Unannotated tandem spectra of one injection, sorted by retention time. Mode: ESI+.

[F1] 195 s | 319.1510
strong (>30%): 130.069 145.105 148.065 214.174 245.149 271.027

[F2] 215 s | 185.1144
strong (>30%): 97.964 97.970 97.976 114.092 114.996
medium (5-30%): 97.957 97.982 97.989

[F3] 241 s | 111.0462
strong (>30%): 110.826

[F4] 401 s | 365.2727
strong (>30%): 121.075 157.070 173.084 209.129 236.076 240.222 267.016 288.004
medium (5-30%): 96.879 96.885 136.121

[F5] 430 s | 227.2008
strong (>30%): 116.054 119.084 131.071 145.028 173.051 183.118

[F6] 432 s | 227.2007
strong (>30%): 96.031 96.037 96.043 96.049 136.084 164.976
medium (5-30%): 96.056 96.062

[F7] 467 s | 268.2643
strong (>30%): 105.065 136.069 156.013 157.062 169.113 170.064

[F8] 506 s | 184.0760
strong (>30%): 101.964 103.949

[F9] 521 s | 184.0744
strong (>30%): 101.951

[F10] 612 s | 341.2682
strong (>30%): 102.111 139.844 174.885 184.169 246.194 283.259
medium (5-30%): 108.875 240.222

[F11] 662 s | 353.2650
strong (>30%): 155.118 160.987 165.008 168.989 171.018 175.011 222.044 224.017 299.037
medium (5-30%): 247.022

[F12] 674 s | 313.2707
strong (>30%): 95.062 95.068 95.075 95.081 181.019 181.027
medium (5-30%): 95.056 95.087 95.093 124.949 181.010 181.036 204.817 204.826

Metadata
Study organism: Fungi
MS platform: micrOTOF
Preparation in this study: Crude extracts of fungal pure cultures analysed by UPLC-HR-ESI-MS/MS on a micrOTOF instrument.
Material: crude extract of pure culture
Method: UPLC-HR-ESI-MS/MS micrOTOF
Setting: root endosphere of plants, Europe
Dataset: Metabolomics-based chemotaxonomy of root endophytic fungi - UPLC-HR-ESI-MS/MS dataset
MassIVE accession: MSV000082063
